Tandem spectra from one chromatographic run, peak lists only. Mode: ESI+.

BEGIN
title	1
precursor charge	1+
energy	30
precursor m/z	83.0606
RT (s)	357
m/z | Intensität
83.0606 | 100
56.0499 | 2
END

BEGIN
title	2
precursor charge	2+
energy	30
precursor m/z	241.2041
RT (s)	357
m/z | Intensität
58.0655 | 100
342.2646 | 60
241.2043 | 59
123.1172 | 27
81.0701 | 14
140.1435 | 9
84.0809 | 7
343.2683 | 5
END

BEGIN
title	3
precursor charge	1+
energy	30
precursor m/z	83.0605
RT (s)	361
m/z | Intensität
83.0606 | 100
56.0499 | 2
END

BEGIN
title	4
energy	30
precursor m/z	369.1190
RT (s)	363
m/z | Intensität
177.0551 | 100
145.0287 | 18
END

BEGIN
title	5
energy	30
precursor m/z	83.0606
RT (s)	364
m/z | Intensität
83.0605 | 100
56.0498 | 3
END

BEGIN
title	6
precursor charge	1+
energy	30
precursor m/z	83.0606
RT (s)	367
m/z | Intensität
83.0606 | 100
56.0498 | 2
END

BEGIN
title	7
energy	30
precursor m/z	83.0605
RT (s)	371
m/z | Intensität
83.0605 | 100
56.0499 | 2
END

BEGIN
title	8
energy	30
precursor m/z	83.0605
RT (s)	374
m/z | Intensität
83.0605 | 100
56.0499 | 2
END

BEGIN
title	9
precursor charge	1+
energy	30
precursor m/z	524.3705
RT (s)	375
m/z | Intensität
59.0607 | 100
END

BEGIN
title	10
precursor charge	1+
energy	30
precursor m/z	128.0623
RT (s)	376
m/z | Intensität
128.0624 | 100
63.9894 | 1
110.9772 | 1
51.9759 | 1
55.9628 | 1
END

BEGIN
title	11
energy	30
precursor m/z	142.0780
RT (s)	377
m/z | Intensität
142.0783 | 100
96.0530 | 7
86.0971 | 4
END

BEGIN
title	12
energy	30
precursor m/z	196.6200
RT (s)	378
m/z | Intensität
95.0857 | 100
84.0444 | 90
81.0700 | 86
END

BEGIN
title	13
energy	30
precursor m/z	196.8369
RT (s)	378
m/z | Intensität
155.0858 | 100
182.1097 | 70
169.1013 | 63
END

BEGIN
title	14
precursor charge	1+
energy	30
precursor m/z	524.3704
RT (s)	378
m/z | Intensität
59.0607 | 100
END

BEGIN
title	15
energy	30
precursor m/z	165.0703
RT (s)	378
m/z | Intensität
165.0703 | 100
101.2051 | 2
148.0872 | 1
87.5597 | 1
52.5565 | 1
END

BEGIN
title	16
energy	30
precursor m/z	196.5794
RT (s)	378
m/z | Intensität
84.0445 | 100
81.0701 | 88
95.0858 | 82
END

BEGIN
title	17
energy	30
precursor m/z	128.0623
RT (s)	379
m/z | Intensität
128.0624 | 100
124.9073 | 2
111.8999 | 2
END

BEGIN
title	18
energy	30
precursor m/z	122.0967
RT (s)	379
m/z | Intensität
122.0968 | 100
79.0546 | 1
END

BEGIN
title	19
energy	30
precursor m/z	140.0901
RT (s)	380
m/z | Intensität
140.0901 | 100
97.0842 | 7
113.0792 | 2
96.0446 | 2
END

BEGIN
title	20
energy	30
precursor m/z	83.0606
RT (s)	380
m/z | Intensität
83.0606 | 100
56.0499 | 2
END

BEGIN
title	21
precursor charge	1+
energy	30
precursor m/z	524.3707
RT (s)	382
m/z | Intensität
59.0607 | 100
END

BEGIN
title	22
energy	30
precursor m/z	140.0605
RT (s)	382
m/z | Intensität
97.0843 | 100
113.0792 | 28
140.0639 | 14
END

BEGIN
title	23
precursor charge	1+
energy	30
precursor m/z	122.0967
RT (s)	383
m/z | Intensität
122.0968 | 100
79.0544 | 2
END

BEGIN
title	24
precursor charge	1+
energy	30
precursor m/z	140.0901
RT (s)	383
m/z | Intensität
140.0902 | 100
97.0843 | 8
113.0792 | 2
END

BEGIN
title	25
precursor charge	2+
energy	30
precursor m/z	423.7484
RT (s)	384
m/z | Intensität
120.0811 | 100
86.0966 | 68
233.1655 | 31
110.0716 | 28
251.1511 | 19
586.3367 | 14
132.1023 | 14
195.0882 | 13
344.2035 | 10
166.0615 | 9
308.1727 | 9
473.2521 | 7
261.1607 | 6
121.0844 | 6
715.3959 | 5
455.2390 | 5
568.3272 | 5
234.1244 | 5
324.1467 | 4
423.7484 | 4
342.1561 | 4
END

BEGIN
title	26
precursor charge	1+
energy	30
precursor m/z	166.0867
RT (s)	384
m/z | Intensität
166.0867 | 100
151.0631 | 1
END

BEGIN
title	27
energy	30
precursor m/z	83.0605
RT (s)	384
m/z | Intensität
83.0606 | 100
56.0499 | 2
END

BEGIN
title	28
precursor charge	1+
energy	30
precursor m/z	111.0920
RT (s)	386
m/z | Intensität
111.0920 | 100
70.0654 | 23
END

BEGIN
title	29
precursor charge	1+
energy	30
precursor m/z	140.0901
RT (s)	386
m/z | Intensität
140.0902 | 100
97.0842 | 7
113.0793 | 2
END

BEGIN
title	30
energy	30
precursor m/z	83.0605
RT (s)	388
m/z | Intensität
83.0606 | 100
56.0500 | 2
END

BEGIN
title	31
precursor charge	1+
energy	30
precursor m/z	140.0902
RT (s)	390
m/z | Intensität
140.0902 | 100
97.0842 | 7
113.0792 | 3
96.0445 | 1
END

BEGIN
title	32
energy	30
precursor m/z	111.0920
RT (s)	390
m/z | Intensität
111.0920 | 100
70.0653 | 21
END

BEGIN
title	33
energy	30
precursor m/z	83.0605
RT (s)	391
m/z | Intensität
83.0606 | 100
56.0499 | 2
END

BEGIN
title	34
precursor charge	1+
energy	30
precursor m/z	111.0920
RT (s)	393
m/z | Intensität
111.0919 | 100
70.0653 | 24
END

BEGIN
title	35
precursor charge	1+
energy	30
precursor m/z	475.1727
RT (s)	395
m/z | Intensität
299.1397 | 100
475.1722 | 11
END

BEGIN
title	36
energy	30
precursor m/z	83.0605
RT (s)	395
m/z | Intensität
83.0606 | 100
56.0500 | 2
END

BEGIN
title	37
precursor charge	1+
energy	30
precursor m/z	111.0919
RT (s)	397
m/z | Intensität
111.0919 | 100
70.0653 | 22
END

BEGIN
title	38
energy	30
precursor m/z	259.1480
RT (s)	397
m/z | Intensität
83.3748 | 100
87.3226 | 82
109.0312 | 77
91.1565 | 74
63.7913 | 72
53.7397 | 72
89.9907 | 71
56.3711 | 65
END

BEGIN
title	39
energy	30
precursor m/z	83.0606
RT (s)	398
m/z | Intensität
83.0605 | 100
56.0498 | 3
END

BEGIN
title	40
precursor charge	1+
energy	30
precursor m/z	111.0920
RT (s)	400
m/z | Intensität
111.0920 | 100
70.0653 | 22
END

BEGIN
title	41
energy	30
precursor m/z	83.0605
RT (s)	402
m/z | Intensität
83.0605 | 100
56.0499 | 2
END

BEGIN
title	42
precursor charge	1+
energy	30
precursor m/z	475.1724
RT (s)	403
m/z | Intensität
299.1399 | 100
475.1728 | 8
271.1450 | 6
END

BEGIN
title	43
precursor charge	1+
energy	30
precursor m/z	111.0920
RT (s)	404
m/z | Intensität
111.0920 | 100
70.0654 | 22
END

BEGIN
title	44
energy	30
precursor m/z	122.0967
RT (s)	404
m/z | Intensität
122.0968 | 100
79.0542 | 1
END

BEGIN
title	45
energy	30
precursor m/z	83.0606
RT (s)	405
m/z | Intensität
83.0606 | 100
56.0499 | 2
END

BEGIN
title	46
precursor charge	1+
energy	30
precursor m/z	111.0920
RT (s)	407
m/z | Intensität
111.0920 | 100
70.0653 | 22
END

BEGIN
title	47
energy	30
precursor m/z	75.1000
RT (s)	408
m/z | Intensität
75.0999 | 100
END

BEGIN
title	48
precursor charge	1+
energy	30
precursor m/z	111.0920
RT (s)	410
m/z | Intensität
111.0919 | 100
70.0653 | 22
END

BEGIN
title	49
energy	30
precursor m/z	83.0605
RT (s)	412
m/z | Intensität
83.0605 | 100
56.0499 | 2
END

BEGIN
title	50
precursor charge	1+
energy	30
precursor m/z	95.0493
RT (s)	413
m/z | Intensität
95.0494 | 100
67.0546 | 14
END

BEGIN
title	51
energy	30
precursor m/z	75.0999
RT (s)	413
m/z | Intensität
75.0999 | 100
END

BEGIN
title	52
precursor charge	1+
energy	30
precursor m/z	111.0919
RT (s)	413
m/z | Intensität
111.0919 | 100
70.0653 | 22
END

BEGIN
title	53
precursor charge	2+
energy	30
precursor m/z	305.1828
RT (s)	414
m/z | Intensität
85.0286 | 100
60.0812 | 30
93.0702 | 27
79.0546 | 26
91.0548 | 23
95.0858 | 21
81.0702 | 21
88.0396 | 13
107.0859 | 12
67.0545 | 9
235.6677 | 9
180.1030 | 9
119.0860 | 8
144.1026 | 8
161.1346 | 7
55.0550 | 7
154.5971 | 6
162.1139 | 6
389.6651 | 6
165.4587 | 6
335.7758 | 6
128.0084 | 6
END

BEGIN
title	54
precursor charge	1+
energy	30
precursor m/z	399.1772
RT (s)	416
m/z | Intensität
162.0553 | 100
END

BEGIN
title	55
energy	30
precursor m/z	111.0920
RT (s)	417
m/z | Intensität
111.0919 | 100
70.0653 | 21
END

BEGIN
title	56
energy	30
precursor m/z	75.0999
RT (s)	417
m/z | Intensität
75.0999 | 100
END

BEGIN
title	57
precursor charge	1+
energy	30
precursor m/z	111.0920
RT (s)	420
m/z | Intensität
111.0920 | 100
70.0653 | 22
END

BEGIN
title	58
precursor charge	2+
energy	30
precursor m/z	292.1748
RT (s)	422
m/z | Intensität
85.0286 | 100
60.0812 | 28
95.0858 | 23
222.6595 | 22
93.0701 | 20
81.0701 | 19
91.0546 | 17
88.0395 | 15
67.0545 | 15
79.0544 | 14
133.1016 | 14
201.6354 | 13
107.0859 | 12
168.6121 | 12
144.1024 | 11
119.0860 | 11
121.1017 | 11
181.6204 | 10
131.0859 | 10
418.2951 | 10
105.0699 | 9
55.0546 | 8
END

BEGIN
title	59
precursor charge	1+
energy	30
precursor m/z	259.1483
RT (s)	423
m/z | Intensität
217.9746 | 100
91.9790 | 90
143.9961 | 89
90.9563 | 84
END

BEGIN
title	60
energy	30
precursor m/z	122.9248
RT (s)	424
m/z | Intensität
75.0693 | 100
57.3419 | 86
91.5716 | 83
92.7139 | 82
65.8734 | 81
END

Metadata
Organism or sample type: Homo sapiens
Mass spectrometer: Thermo Q Exactive Plus Orbitrap
Sample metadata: method: HILIC, positive mode; time: time point 12; material: jejunum lumen supernatant; factor: Time point 12
Project: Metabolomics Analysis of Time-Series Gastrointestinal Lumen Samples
